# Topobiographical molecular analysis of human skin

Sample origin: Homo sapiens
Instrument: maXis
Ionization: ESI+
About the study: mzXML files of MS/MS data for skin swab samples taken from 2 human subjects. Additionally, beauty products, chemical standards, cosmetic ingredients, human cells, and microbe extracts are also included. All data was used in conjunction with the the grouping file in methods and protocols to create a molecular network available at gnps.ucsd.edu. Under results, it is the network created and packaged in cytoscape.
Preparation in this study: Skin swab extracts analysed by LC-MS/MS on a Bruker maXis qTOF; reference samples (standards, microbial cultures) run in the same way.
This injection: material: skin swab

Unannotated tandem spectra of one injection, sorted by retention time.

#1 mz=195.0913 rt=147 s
strong (>30%): 195.0913
medium (5-30%): 93.0595 95.0438 95.9725 105.0321 109.0499 109.0645 109.9799 118.0520 125.0590 147.0771 149.0594 151.0520 151.1117 155.1068 159.0636 177.0893 178.0669 179.0627 193.0540 193.1009 193.1222

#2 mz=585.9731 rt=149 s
strong (>30%): 221.0744 585.9688
medium (5-30%): 177.0509 179.0632 193.0820 263.1497 271.1204 279.1701 283.1517 298.1750 310.1367 310.1682 337.0923 344.1685 352.1702 359.1162 365.1365 424.2147 472.7376 496.2045 583.2802 584.2151

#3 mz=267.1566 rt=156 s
strong (>30%): 249.1106
medium (5-30%): 115.0526 116.0628 128.0607 129.0683 141.0688 142.0768 159.0799 187.0735 219.1002 231.0995 250.1152 265.1409 267.1557
weak (<5%): 117.0649 131.0855 144.0574 145.0640 157.0658 161.0923 216.0824 237.1106

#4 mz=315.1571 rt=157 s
strong (>30%): 105.0317 149.0594 279.1361
medium (5-30%): 103.0518 107.0490 120.0825 150.0629 152.0590 155.0573 158.0473 177.0901 188.0676 205.0943 211.0733 212.0767 225.0903 237.0898 241.0839 251.1387 253.1199 280.1396 297.1480

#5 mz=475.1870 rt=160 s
strong (>30%): 275.0796 475.1842
medium (5-30%): 105.0268 123.0099 125.0211 129.0210 139.0170 141.0198 147.0313 163.0728 166.9990 177.0866 185.0083 201.1084 203.0193 220.0969 241.1029 257.0699 261.1062 265.0332 276.0893 405.8916

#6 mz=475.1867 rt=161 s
strong (>30%): 185.0092 275.0775 475.1834
medium (5-30%): 130.0247 139.0036 141.0214 147.0293 159.0312 165.0427 166.9983 177.0405 186.0768 203.0223 213.0704 221.0291 241.1023 255.1200 257.0703 304.0883 344.0984 363.0844 473.2885

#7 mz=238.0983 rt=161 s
strong (>30%): 201.1111 219.1212
medium (5-30%): 101.0594 111.0439 120.0798 129.0535 141.0234 185.0113 192.1007 202.0646 202.1153 220.1234 238.0978
weak (<5%): 139.0030 147.0295 147.0620 163.0720 166.9974 174.0686 193.0595 203.1168 221.1220

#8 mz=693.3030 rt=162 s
strong (>30%): 275.0786 475.1848
medium (5-30%): 129.0229 147.0332 165.0422 166.8880 185.0748 203.0190 213.0780 241.1025 257.0693 258.0674 260.1204 276.0813 365.1296 466.1555 467.1605 475.1221 475.2468 476.1866 477.1841
weak (<5%): 265.1109

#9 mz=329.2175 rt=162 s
strong (>30%): 149.0578 329.2141
medium (5-30%): 99.0824 105.0296 109.0987 155.1035 164.0900 168.0612 184.0970 201.0397 211.0708 252.1754 255.0598 268.0682 283.1572 286.2789 287.2828 295.1275 301.1247 312.1940 327.0779 327.2071

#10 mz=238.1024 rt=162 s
strong (>30%): 111.0419 120.0797 129.0529 163.0741 192.1006 193.1027 201.1128 202.1107 219.1199 238.1052
medium (5-30%): 121.0835 135.0930 166.0836 183.1137 189.1295 201.1565 217.0402 220.0970 221.1178 230.0798 233.0659 236.1262

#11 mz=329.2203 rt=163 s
strong (>30%): 149.0580 329.2164
medium (5-30%): 105.0305 116.0731 130.0979 191.0043 211.0742 225.1082 237.0882 247.1118 249.0909 251.1057 253.1096 276.1092 298.1888 311.1259 311.1647 311.2070 312.1894 327.0772 327.1150 327.2087

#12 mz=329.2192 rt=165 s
strong (>30%): 149.0583
medium (5-30%): 105.0321 137.0592 151.0747 165.0672 165.0865 189.0903 191.0828 197.0593 211.0707 223.0711 237.0859 251.1015 253.0831 255.1025 274.1142 281.1111 287.1273 288.1285 293.1114 311.1219 329.2143

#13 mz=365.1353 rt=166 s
strong (>30%): 365.1348
medium (5-30%): 167.0687
weak (<5%): 105.0309 137.0573 142.1214 149.0221 172.9913 176.9941 202.1192 212.0461 236.0773 236.1383 241.0797 249.1505 255.0503 273.0487 283.0334 285.1076 287.0896 319.0428 345.1316 363.1507

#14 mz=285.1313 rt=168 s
strong (>30%): 285.1284
medium (5-30%): 107.0906 108.0205 111.0165 111.0417 111.1171 123.0422 125.0590 125.1012 127.0769 143.0829 149.0925 151.0359 153.1249 181.0533 181.0881 229.1278 235.9734 267.0731 267.1852 270.1359 283.1494

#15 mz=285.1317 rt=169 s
strong (>30%): 285.1293
medium (5-30%): 247.1306 267.1577
weak (<5%): 99.0469 109.0645 109.0998 131.0817 165.0899 183.1057 199.0978 201.0917 203.1267 223.2168 225.1100 247.0681 249.2416 253.0887 266.1626 277.1277 279.0407 283.1037 283.1500

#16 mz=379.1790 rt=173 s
strong (>30%): 217.0505 235.0627 334.1424 379.1752
medium (5-30%): 100.9668 132.9562 141.0688 143.1425 147.0086 172.0162 177.1080 191.0377 201.0862 215.0547 218.0569 233.0686 236.0652 247.0664 248.0732 299.1213 377.1299 377.1623

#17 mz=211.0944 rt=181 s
strong (>30%): 211.0925
medium (5-30%): 99.0409 105.0336 105.0697 118.0369 123.0814 125.0576 135.0375 137.0955 149.0589 149.0997 150.0602 151.0775 153.1248 159.0260 159.0762 171.1033 182.0981 191.1082 209.0812 209.1073 209.1448

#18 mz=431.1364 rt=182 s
strong (>30%): 261.0425 431.1330
medium (5-30%): 138.9855 159.0962 170.9758 186.1501 195.0174 206.0071 207.1329 225.0209 237.0558 244.0421 254.0859 266.1460 267.1518 268.1626 279.0516 302.1153 411.1383 412.1160 413.1227 429.1388

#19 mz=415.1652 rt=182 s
strong (>30%): 227.0579 245.0672 263.0801 415.1620
medium (5-30%): 97.0389 105.0329 115.0515 139.0006 161.0658 168.0071 185.1111 207.2131 209.0473 211.1004 225.0771 247.0938 253.1376 255.1137 259.0582 296.1016 303.0784 382.2071

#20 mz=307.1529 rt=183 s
strong (>30%): 305.1339 307.1508
medium (5-30%): 109.0616 118.0607 128.0605 135.0444 147.0313 149.0463 171.0643 179.0818 181.0458 185.1289 187.1272 189.0256 200.0864 207.1015 215.0909 226.0684 238.1100 247.0847 284.1852 289.1397

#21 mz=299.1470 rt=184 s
strong (>30%): 299.1460
medium (5-30%): 257.2464
weak (<5%): 97.0624 105.0296 106.0337 107.0481 124.0406 127.0097 129.0636 133.0640 163.1339 177.0872 183.1014 197.1165 205.1149 209.1190 237.1140 249.1453 254.1937 262.1531 267.1627 279.0638

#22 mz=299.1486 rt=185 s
strong (>30%): 299.1456
medium (5-30%): 107.0480 177.0894 257.2446 267.1561 268.0937
weak (<5%): 105.0301 121.1021 123.0417 127.1016 133.0636 137.0596 161.0918 183.0989 191.1038 209.1121 249.1469 258.2520 265.1442 275.2530 282.1811 291.1143

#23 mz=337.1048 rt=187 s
strong (>30%): 337.1030
medium (5-30%): 283.1496 335.1832
weak (<5%): 107.0845 119.0825 127.0747 152.0492 158.0923 166.0800 181.0522 184.1429 200.0386 212.9968 227.1059 227.1282 243.1428 264.2054 273.0717 283.1807 294.1617 319.1541 335.1425

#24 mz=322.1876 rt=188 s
strong (>30%): 305.1587
medium (5-30%): 113.0578 131.0475 155.0685 171.0851 173.0805 178.0855 182.0767 192.0581 205.1008 211.0860 216.0806 217.1039 239.0928 243.0718 253.0792 261.1310 265.0819 284.0445 287.1625 306.1562 307.1653

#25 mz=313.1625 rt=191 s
strong (>30%): 105.0326 149.0574 313.1606
medium (5-30%): 107.0465 132.1001 150.0578 151.0392 181.0457 189.0712 190.0744 213.1071 219.0796 225.0862 225.1160 233.1388 237.0915 258.1299 259.2054 275.1620 277.0583 284.0275 295.1281

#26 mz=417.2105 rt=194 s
strong (>30%): 233.0767 417.2073
medium (5-30%): 97.0761 173.1300 205.1292 207.0930 208.1328 211.0629 233.1151 234.0807 235.1406 236.1488 237.0559 237.1401 249.1474 292.0616 305.1537 401.1713 415.1424
weak (<5%): 195.0786 289.0421 295.1548

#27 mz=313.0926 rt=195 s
strong (>30%): 149.0579
medium (5-30%): 95.0845 105.0320 124.0716 129.0862 132.1011 144.0430 145.1043 151.0409 161.1315 170.0491 171.0956 201.1171 229.1038 239.1328 247.1118 261.1894 273.0652 297.1476 298.1545 311.1477 311.1781

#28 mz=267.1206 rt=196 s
strong (>30%): 267.1174
medium (5-30%): 106.0788 109.0998 121.1000 133.0833 152.1474 159.0863 165.0925 173.0594 195.1315 201.1199 205.0866 208.0870 211.0659 225.0385 227.0352 238.1163 249.1542 251.1253 265.1430 265.2115 265.2569

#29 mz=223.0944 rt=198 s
strong (>30%): 223.0938
medium (5-30%): 92.0636 95.0884 105.0323 119.0863 123.1168 131.0885 137.0597 138.9843 153.0954 154.0144 160.1035 189.1358 192.0802 197.0175 203.0230 205.1248 206.0500 207.0902 212.0936 215.0969 221.0340

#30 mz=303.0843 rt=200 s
strong (>30%): 303.0820
medium (5-30%): 109.0230 119.0804 130.9679 137.0969 151.1118 163.1142 168.0526 172.9836 181.9668 182.0741 199.9712 203.1069 205.0353 206.0957 211.0630 212.0722 266.1480 272.1166 283.0320 285.1480 286.9099

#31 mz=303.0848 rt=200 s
strong (>30%): 303.0823
weak (<5%): 113.0599 162.0033 163.1136 175.9825 191.1032 201.0698 205.0650 205.1321 208.0726 211.0786 213.0896 213.1152 220.1590 226.0924 238.9975 271.0934 276.0945 284.1497 292.1058 301.1020 301.1567

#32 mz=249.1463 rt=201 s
strong (>30%): 249.1459
medium (5-30%): 101.0593 103.0537 107.0845 109.1040 111.0417 119.0522 133.0970 143.0689 149.1362 155.0573 156.0218 174.1019 191.0581 197.0803 199.0725 201.1066 211.0109 215.0589 219.0836 231.0894 239.0497

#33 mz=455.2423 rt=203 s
strong (>30%): 310.1533
medium (5-30%): 229.0903 257.0685 275.0793 311.1549
weak (<5%): 174.0707 202.0662 312.1493

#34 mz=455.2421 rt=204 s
strong (>30%): 310.1532
medium (5-30%): 229.0896 257.0691 275.0795 311.1551
weak (<5%): 174.0726 201.1094 202.0670 312.1489 385.1144

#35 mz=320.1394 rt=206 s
strong (>30%): 229.0891 320.1369
medium (5-30%): 120.0346 129.0376 133.0544 139.0020 140.9907 152.0492 157.0191 166.9997 179.0658 183.1029 185.0102 203.0218 220.0807 221.0292 221.0858 227.8505 228.0721 230.0951 235.0642 237.0946

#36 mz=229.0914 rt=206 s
strong (>30%): 171.1354 229.0886
medium (5-30%): 105.0313 138.9819 141.0187 149.0574 153.0874 159.0511 167.0003 175.0147 185.0159 187.0101 191.1397 192.0415 202.0725 209.1553 210.1480 211.0952 211.1311 219.0776 220.0861 221.0903

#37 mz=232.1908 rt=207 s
strong (>30%): 171.1366
medium (5-30%): 105.0328 119.0434 124.0140 128.0537 147.0699 154.9805 155.1092 157.0142 160.0732 170.0827 171.1709 172.1417 173.1456 182.0445 184.1050 195.0785 195.0980 203.1020 211.9852 230.1008 232.1928

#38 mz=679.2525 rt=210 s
strong (>30%): 337.1031 365.1351
medium (5-30%): 128.0785 171.1112 191.1060 197.1333 198.1311 202.7812 255.1742 287.1187 319.1967 338.1064 351.2107 356.2113 366.1353 367.1404 372.2144 373.2200 433.0727 457.1001 467.1479 494.2978

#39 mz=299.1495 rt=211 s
strong (>30%): 149.0590
medium (5-30%): 105.0320 150.0598 177.0899 178.0927 257.2419 277.1343
weak (<5%): 97.0624 107.0458 125.0991 133.0465 153.0905 155.0746 183.0008 235.1680 237.1478 239.0621 244.0616 258.0532 276.2679 281.0669 297.1770

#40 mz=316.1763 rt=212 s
strong (>30%): 105.0332 149.0583
medium (5-30%): 150.0629 177.0902 314.1612
weak (<5%): 106.0354 107.0465 151.0971 157.1388 183.1433 185.0365 185.1262 203.1664 209.0603 209.0862 224.0374 231.1154 239.1451 249.0282 281.1369 299.1478 300.1386

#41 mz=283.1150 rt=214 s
strong (>30%): 283.1134
medium (5-30%): 107.0469 108.0516 117.0669 120.0782 141.0923 155.0726 165.1308 199.0753 205.0711 210.0762 211.0728 213.0635 221.1169 223.0918 225.1338 236.1323 245.1125 249.1411 263.1286 275.0795 281.1497

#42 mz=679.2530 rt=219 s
strong (>30%): 337.1014 365.1328
medium (5-30%): 91.0588 105.0686 171.0956 207.1273 221.1070 232.0745 263.1233 288.1606 301.1763 325.0736 338.1049 366.1372 367.1342 367.1997 408.8895 510.6888 511.3035 579.2186 631.1080 677.7236

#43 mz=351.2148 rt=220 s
strong (>30%): 351.2120
medium (5-30%): 130.0752 148.1206 180.1050 192.1187 193.1314 213.1157 319.1576 331.0693 335.1897 349.1590 349.1981
weak (<5%): 122.9558 123.0792 195.1342 207.0945 227.1219 233.0507 259.1786 263.0949 272.1624 280.1477

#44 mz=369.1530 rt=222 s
strong (>30%): 369.1505
medium (5-30%): 195.0986 367.1370 367.2093
weak (<5%): 95.0497 103.0497 114.0918 151.1094 159.0738 167.1348 169.1508 185.1153 191.1060 193.0569 193.0956 197.1166 202.1136 225.1164 247.0681 267.1577 286.0149 366.1357

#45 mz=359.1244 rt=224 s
strong (>30%): 359.1215
medium (5-30%): 105.0323 163.0743
weak (<5%): 131.1067 141.0026 141.0687 164.0775 165.0874 183.1084 183.1380 187.0790 207.0959 212.0751 237.0547 262.0981 267.1122 288.0965 321.1266 327.1201 336.1059 341.1986 343.1146

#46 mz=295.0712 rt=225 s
strong (>30%): 279.1368 295.0681
medium (5-30%): 99.0832 105.0391 111.0780 123.0823 133.1039 141.0687 142.0693 155.1053 157.0463 189.0666 209.1145 211.0758 223.0724 237.0261 237.0894 257.1820 257.2393 276.1456 277.1443 293.1683

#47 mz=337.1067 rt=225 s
strong (>30%): 337.1039
medium (5-30%): 295.0698 335.1801
weak (<5%): 119.0804 137.0341 149.0963 165.0950 166.0800 174.8266 215.0631 219.0445 220.0823 220.9710 229.1429 232.0442 237.1049 265.0842 293.0546 313.0682 323.1694 328.0844 335.1131

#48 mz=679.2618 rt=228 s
strong (>30%): 365.1340
medium (5-30%): 335.1843 337.1039 338.1068 351.2133 366.1379
weak (<5%): 157.0964 177.0549 212.1098 245.1467 279.1469 336.1901 337.1952 339.1060 340.6552 341.2039 363.2112 367.1394 409.1548 409.2875 487.1782 561.3577

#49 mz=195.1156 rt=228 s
strong (>30%): 105.0327
medium (5-30%): 106.0351 123.0429 124.0477 195.1132

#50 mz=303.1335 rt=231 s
strong (>30%): 105.0322 206.0851 215.0908 235.0820 253.0907
medium (5-30%): 147.0410 177.0920 178.9940 204.0883 207.0844 213.1041 216.0873 217.0762 217.0978 224.0760 225.1144 236.0813 237.0869 255.0857 264.0115 269.1383 301.1908

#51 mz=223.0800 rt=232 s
strong (>30%): 105.0315 223.0805
medium (5-30%): 105.0696 147.0410 160.9873 178.0457 179.0021 180.0035 195.1036 196.0562 197.0104 204.1017 205.0594 205.1227 207.0500 207.1344 212.1040 214.0776 215.0195 221.0271 221.1192 221.1542

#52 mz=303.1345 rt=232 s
strong (>30%): 105.0329 215.0902 253.0921 303.1311
medium (5-30%): 121.0606 135.0514 149.0949 160.9927 177.0443 197.0077 201.0324 203.0586 206.0836 207.1845 216.0959 217.1087 222.1010 235.0817 236.0797 254.0917 275.0389 301.1315

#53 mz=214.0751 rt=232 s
strong (>30%): 105.0323 123.0426 195.1023
medium (5-30%): 95.0864 99.0488 106.0356 108.0433 124.0462 132.0577 135.1115 153.0904 155.0226 155.1488 160.9876 177.0907 178.0935 185.0856 187.0409 194.1688 196.1044 200.0736 206.0885

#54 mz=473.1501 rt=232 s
strong (>30%): 279.0506 297.0628 298.0669
medium (5-30%): 116.9992 151.0812 160.9897 161.9932 179.0021 197.0102 215.0207 225.0711 261.1115 262.1078 275.1337 279.1402 280.0528 285.1493 309.1467 373.1200 454.2904 471.1618 471.2043

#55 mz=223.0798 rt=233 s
strong (>30%): 223.0798
medium (5-30%): 105.0324 117.0002 134.9959 137.0573 144.0954 147.0796 149.0900 149.9945 153.0929 159.0812 160.9911 163.1161 178.0457 178.9998 187.1089 190.0520 196.0573 197.0101 205.1190 215.0210 221.1548

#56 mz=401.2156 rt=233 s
strong (>30%): 205.1305 215.0895 401.2130
medium (5-30%): 105.0309 199.0432 199.0638 215.0181 216.0832 217.0989 223.0802 230.1099 235.0736 237.0812 243.1151 253.0925 254.0938 303.1311 306.1424 307.1318 399.1936 399.2344 399.3082

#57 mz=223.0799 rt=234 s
strong (>30%): 223.0801
medium (5-30%): 105.0323 121.0671 160.9888 179.0023 180.0542 196.0561 197.0119 214.0736 215.0195 221.0744
weak (<5%): 123.0765 127.0747 131.0862 132.9662 147.0313 191.0455 191.8983 197.0886 201.0014 203.1380 221.1483

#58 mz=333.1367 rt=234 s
strong (>30%): 149.0581 236.0868
medium (5-30%): 105.0323 106.0357 117.0669 150.0609 173.0462 197.0132 211.1727 216.1127 217.0887 235.0799 239.0668 245.0907 295.0250 295.0685 297.1734 297.2420 298.1750 315.1241 317.1339 331.2307

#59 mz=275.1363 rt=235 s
strong (>30%): 175.0131 187.0150 215.0448
medium (5-30%): 107.0845 115.0536 116.0602 118.0736 131.0839 141.0904 147.1133 169.0059 176.0999 203.1110 216.0490 217.0802 218.1693 233.0508 248.1217 250.1402 257.2428 273.0897 275.1380

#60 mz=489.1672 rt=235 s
strong (>30%): 295.0682
medium (5-30%): 109.0271 144.0907 147.9803 151.0775 197.0074 203.0231 212.9880 274.0911 277.1483 293.1056 295.1193 295.1625 296.0445 296.0700 297.0280 303.1253 314.0536 317.0846 444.1129 445.1122 487.2654

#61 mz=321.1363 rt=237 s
strong (>30%): 105.0326 233.0922 321.1335
medium (5-30%): 129.0191 147.0317 159.0336 167.0004 177.0880 185.0109 195.0988 198.0108 203.0228 212.9834 222.0698 224.0875 234.0959 242.0962 267.0250 279.0534 289.0943 297.0627 305.1735

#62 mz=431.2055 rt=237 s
strong (>30%): 237.1087
medium (5-30%): 217.0817 236.0839 238.1112
weak (<5%): 105.0335 177.0937 178.0943 201.0311 215.1244 218.0827 227.1251 239.1132 287.0475 305.0581 333.1434 413.1537 415.2290 429.1637 431.2041

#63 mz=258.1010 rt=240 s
strong (>30%): 105.0323 163.0742 217.0826 239.1270
medium (5-30%): 106.0381 164.0786 165.0771 215.1252 218.0882 236.0874 240.1277 258.0979
weak (<5%): 129.0907 137.1294 163.0170 172.0747 217.1163 223.0835 241.1362 245.0872 251.0180 256.2613
